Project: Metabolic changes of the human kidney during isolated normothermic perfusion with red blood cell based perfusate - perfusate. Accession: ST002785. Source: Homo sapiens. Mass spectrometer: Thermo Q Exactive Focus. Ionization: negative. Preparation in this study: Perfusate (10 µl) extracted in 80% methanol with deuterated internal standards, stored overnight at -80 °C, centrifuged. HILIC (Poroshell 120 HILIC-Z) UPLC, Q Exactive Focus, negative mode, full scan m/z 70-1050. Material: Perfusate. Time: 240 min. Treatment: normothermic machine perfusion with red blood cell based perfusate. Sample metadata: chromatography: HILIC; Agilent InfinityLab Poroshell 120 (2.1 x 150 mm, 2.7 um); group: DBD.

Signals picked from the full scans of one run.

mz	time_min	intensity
174.907	13.26	5.4e4
76.970	13.27	5.1e4
154.965	13.27	3.8e4
252.944	13.27	3.1e4
98.972	13.27	3.0e4
444.032	13.27	2.3e5
175.005	13.27	5.5e4
151.040	13.27	3.9e4
467.047	13.27	3.8e4
463.044	13.28	1.3e5
156.894	13.28	4.3e4
145.077	13.28	3.2e4
141.062	13.30	7.0e4
193.911	13.30	5.7e4
80.975	13.31	2.1e5
156.895	13.31	3.1e4
174.907	13.31	5.4e4
187.098	13.31	3.2e4
78.958	13.32	2.9e5
88.988	13.32	2.2e5
272.933	13.32	1.1e5
175.018	13.32	2.8e5
352.924	13.32	1.8e5
746.808	13.32	3.3e4
91.031	13.33	6.4e4
388.876	13.33	5.3e4
199.957	13.33	3.2e4
174.893	13.34	2.2e5
96.977	13.34	6.8e4
76.979	13.34	4.0e4
118.999	13.34	4.5e4
201.123	13.34	3.1e4
140.971	13.35	5.6e4
533.067	13.35	3.9e4
115.007	13.35	2.6e5
174.893	13.36	2.5e5
118.999	13.38	4.3e4
287.081	13.38	2.7e5
140.973	13.40	5.1e4
176.935	13.40	4.1e4
157.994	13.41	3.3e4
85.029	13.42	5.8e4
196.914	13.42	5.4e4
76.979	13.42	3.0e4
175.019	13.43	2.6e5
119.069	13.43	5.1e4
176.064	13.43	3.6e4
191.055	13.43	3.2e4
76.970	13.44	4.6e4
78.958	13.44	2.6e5
174.893	13.44	2.1e5
134.973	13.45	6.2e4
136.991	13.46	5.0e4
76.970	13.46	5.8e4
78.959	13.47	2.2e5
91.031	13.47	5.7e4
141.063	13.47	4.2e4
119.070	13.49	4.0e4
91.031	13.49	6.5e4
125.900	13.49	4.7e4
76.979	13.49	3.4e4
201.412	13.49	3.3e4
78.958	13.50	2.4e5
151.061	13.50	3.2e4
76.970	13.51	6.0e4
174.899	13.52	8.8e4
96.977	13.52	6.8e4
159.077	13.53	3.0e4
175.020	13.54	2.4e5
78.958	13.56	2.5e5
174.893	13.56	2.0e5
174.895	13.58	2.6e5
125.900	13.58	3.9e4
156.893	13.58	3.6e4
76.970	13.58	5.4e4
91.031	13.58	5.2e4
119.070	13.60	4.7e4
115.007	13.60	2.6e5
159.077	13.61	2.9e4
351.923	13.61	2.0e5
146.025	13.61	3.0e4
78.958	13.62	2.8e5
140.986	13.62	5.5e4
96.977	13.64	6.6e4
332.909	13.66	1.0e5
125.900	13.66	3.8e4
175.006	13.67	4.4e4
175.019	13.67	2.4e5
445.034	13.69	3.8e4
272.924	13.70	1.2e5
76.970	13.72	5.3e4
84.009	13.72	5.2e4
78.958	13.73	2.7e5
91.031	13.73	5.5e4
140.973	13.73	3.8e4
526.884	13.74	2.8e5
91.031	13.74	6.0e4
78.958	13.75	2.3e5
125.900	13.76	4.3e4
78.958	13.77	2.6e5
76.979	13.77	3.4e4
156.895	13.77	3.3e4
175.020	13.78	2.1e5
307.876	13.81	2.9e4
91.031	13.81	6.3e4
96.977	13.82	6.6e4
583.974	13.82	5.1e4
125.900	13.82	3.9e4
174.893	13.83	2.3e5
94.990	13.83	7.9e4
78.958	13.83	2.6e5
174.908	13.85	4.1e4
88.988	13.85	2.0e5
141.062	13.86	3.8e4
125.900	13.87	3.8e4
76.979	13.87	2.9e4
175.020	13.89	2.2e5
96.977	13.89	6.3e4
91.031	13.89	6.0e4
84.009	13.90	5.2e4
256.947	13.91	7.4e4
175.005	13.91	4.5e4
76.979	13.91	3.0e4
174.895	13.92	2.3e5
172.088	13.92	3.1e4
78.958	13.93	2.2e5
174.899	13.94	7.1e4
76.970	13.95	4.7e4
151.061	13.95	3.3e4
115.007	13.96	2.4e5
123.022	13.96	9.2e4
91.031	13.96	6.7e4
80.012	13.98	4.5e4
115.007	13.98	2.3e5
125.900	13.98	4.6e4
141.063	13.98	3.5e4
174.893	14.00	2.1e5
175.005	14.00	4.2e4
119.069	14.01	5.0e4
115.007	14.05	2.5e5
78.958	14.05	2.2e5
175.017	14.05	2.0e5
76.979	14.05	3.5e4
140.986	14.06	6.1e4
84.009	14.07	6.3e4
159.077	14.07	3.4e4
78.958	14.08	2.1e5
119.070	14.10	4.8e4
175.018	14.11	2.3e5
96.977	14.11	7.0e4
141.062	14.11	3.3e4
174.893	14.11	1.7e5
125.900	14.11	3.9e4
76.970	14.13	5.6e4
78.958	14.13	2.2e5
101.061	14.13	5.5e4
119.000	14.14	4.8e4
140.986	14.14	6.0e4
174.895	14.15	2.2e5
140.972	14.15	3.1e4
78.958	14.16	2.2e5
76.970	14.20	5.7e4
191.055	14.20	3.3e4
125.900	14.21	4.1e4
175.019	14.21	2.3e5
119.070	14.21	5.2e4
141.062	14.21	3.3e4
78.958	14.22	2.1e5
201.412	14.22	3.8e4
175.022	14.22	3.1e4
118.999	14.23	4.0e4
91.031	14.23	6.9e4
78.958	14.24	2.2e5
85.029	14.24	5.9e4
76.979	14.25	3.1e4
78.959	14.26	2.0e5
174.895	14.27	2.2e5
96.977	14.27	7.1e4
175.006	14.27	4.7e4
175.022	14.29	3.4e4
174.893	14.30	1.8e5
123.902	14.30	1.0e5
174.908	14.30	5.0e4
141.061	14.31	3.0e4
175.019	14.32	2.1e5
119.069	14.33	5.3e4
125.900	14.33	5.1e4
175.006	14.33	3.9e4
118.999	14.36	4.3e4
76.970	14.36	6.1e4
175.021	14.36	5.2e4
125.900	14.36	4.0e4
174.893	14.37	1.9e5
96.977	14.37	7.5e4
76.970	14.42	5.3e4
174.894	14.43	2.0e5
119.000	14.43	4.8e4
78.958	14.43	2.2e5
125.900	14.44	3.0e4
175.018	14.46	2.1e5
119.069	14.46	5.0e4
96.977	14.47	5.8e4
174.899	14.47	5.1e4
125.900	14.47	3.8e4
78.958	14.48	2.2e5
174.908	14.49	4.7e4
119.070	14.50	3.8e4
156.894	14.50	3.1e4
105.019	14.51	1.2e5
174.895	14.52	2.0e5
119.001	14.52	4.6e4
115.007	14.52	2.5e5
193.026	14.52	5.9e4
159.077	14.53	3.0e4
91.031	14.54	5.8e4
125.900	14.54	4.4e4
78.958	14.55	2.0e5
96.977	14.55	8.0e4
84.009	14.55	4.8e4
175.012	14.55	3.1e4
174.908	14.56	4.4e4
76.970	14.58	5.7e4
125.900	14.58	3.9e4
119.069	14.59	5.1e4
156.894	14.60	3.1e4
78.958	14.61	1.9e5
91.031	14.61	5.6e4
174.893	14.63	1.9e5
118.999	14.64	4.6e4
175.006	14.64	4.5e4
96.977	14.67	7.4e4
175.020	14.68	1.8e5
91.031	14.68	5.7e4
156.893	14.68	3.2e4
638.005	14.69	7.1e4
159.077	14.70	3.5e4
101.061	14.71	5.1e4
76.970	14.71	5.9e4
78.958	14.73	1.9e5
96.977	14.73	7.9e4
174.893	14.74	1.6e5
122.025	14.74	3.7e4
78.958	14.75	2.0e5
174.895	14.75	2.1e5
96.977	14.76	6.9e4
124.040	14.77	6.3e4
125.900	14.77	3.9e4
78.958	14.77	1.9e5
115.007	14.78	2.3e5
76.970	14.79	5.5e4
78.958	14.79	2.1e5
78.958	14.80	1.9e5
174.900	14.84	5.1e4
91.030	14.85	4.4e4
96.977	14.87	7.7e4
78.959	14.88	1.2e5
174.907	14.89	3.9e4
76.970	14.90	5.5e4
78.958	14.91	2.2e5
174.893	14.92	1.7e5
118.999	14.92	4.2e4
111.009	14.93	5.5e4
119.069	14.93	4.8e4
175.005	14.93	3.6e4
174.899	14.94	4.7e4
125.900	14.94	3.8e4
117.056	14.95	3.9e4
115.007	14.95	2.1e5
125.900	14.95	3.5e4
91.031	14.96	6.4e4
119.070	14.96	4.6e4
78.958	14.97	1.3e5
91.031	14.98	5.6e4
88.988	14.99	1.5e5
84.009	14.99	4.0e4
156.895	14.99	3.2e4
175.018	15.01	2.0e5
119.069	15.01	5.2e4
174.893	15.01	1.7e5
125.900	15.01	3.2e4
124.040	15.04	5.4e4
159.077	15.04	3.5e4
175.017	15.06	1.9e5
119.070	15.07	4.9e4
91.031	15.10	5.7e4
88.040	15.11	9.3e4
91.050	15.11	5.3e4
104.035	15.11	3.4e4
174.893	15.13	1.7e5
96.977	15.14	7.8e4
78.958	15.16	2.1e5
91.031	15.16	5.5e4
175.006	15.16	4.2e4
115.007	15.17	2.2e5
76.970	15.19	6.3e4
125.900	15.19	3.7e4
174.909	15.19	3.4e4
174.907	15.19	3.9e4
78.958	15.21	2.0e5
76.970	15.21	5.8e4
174.895	15.22	1.9e5
119.001	15.22	5.2e4
125.900	15.22	3.8e4
78.958	15.25	1.9e5
125.900	15.26	3.3e4
78.958	15.28	2.0e5
125.900	15.28	3.8e4
175.017	15.29	1.8e5
76.970	15.29	6.4e4
96.977	15.29	7.9e4
91.031	15.29	5.9e4
78.958	15.34	1.1e5
76.970	15.35	6.3e4
88.988	15.37	1.5e5
115.007	15.41	2.1e5
140.986	15.41	7.6e4
119.070	15.44	4.5e4
156.895	15.44	3.0e4
174.896	15.44	1.8e5
91.031	15.44	5.6e4
175.005	15.44	3.0e4
76.970	15.48	5.3e4
125.900	15.48	3.4e4
130.060	15.48	3.1e4
175.019	15.48	1.7e5
78.958	15.49	1.8e5
125.900	15.50	4.6e4
96.977	15.51	8.3e4
76.970	15.53	6.1e4
175.020	15.54	1.5e5
85.029	15.56	5.5e4
78.958	15.56	1.9e5
119.069	15.56	5.3e4
196.903	15.56	3.7e4
159.077	15.56	3.2e4
76.970	15.57	6.2e4
78.958	15.59	1.9e5
174.896	15.59	1.7e5
91.031	15.61	6.5e4
125.900	15.61	3.2e4
118.999	15.62	4.8e4
174.894	15.62	1.7e5
78.958	15.65	1.6e5
174.896	15.66	1.5e5
119.071	15.72	3.9e4
78.958	15.73	1.6e5
159.077	15.74	3.1e4
96.977	15.76	8.8e4
91.031	15.77	6.2e4
272.888	15.78	1.3e5
125.900	15.80	3.5e4
196.903	15.82	3.8e4
174.895	15.85	1.6e5
174.907	15.85	3.2e4
175.019	15.86	1.7e5
119.070	15.86	5.6e4
78.959	15.87	1.7e5
159.077	15.87	3.3e4
175.005	15.88	3.3e4
118.999	15.89	4.8e4
174.893	15.90	1.5e5
91.031	15.91	5.5e4
125.900	15.91	3.5e4
78.958	15.93	1.6e5
125.900	15.93	3.2e4
140.120	15.96	5.9e4
174.108	15.97	3.2e4
76.970	15.98	6.0e4
281.248	15.99	3.6e4
185.154	16.00	3.3e4
115.007	16.01	2.0e5
125.900	16.01	3.2e4
78.958	16.02	1.7e5
91.031	16.02	5.1e4
78.958	16.03	1.0e5
125.900	16.03	3.3e4
96.977	16.03	9.8e4
174.899	16.03	5.3e4
272.882	16.04	3.3e4
183.130	16.05	1.6e5
78.959	16.06	1.2e5
115.007	16.09	2.0e5
125.900	16.09	4.1e4
91.031	16.11	5.7e4
193.026	16.11	4.9e4
159.077	16.11	3.1e4
175.016	16.12	1.4e5
115.040	16.14	1.3e5
91.031	16.14	5.8e4
191.055	16.14	3.4e4
130.060	16.14	3.1e4
119.001	16.15	5.2e4
174.892	16.17	6.2e4
78.958	16.18	1.5e5
175.019	16.18	1.6e5
76.970	16.20	6.6e4
91.031	16.22	5.1e4
125.900	16.22	3.7e4
146.101	16.23	1.6e5
76.970	16.23	6.6e4
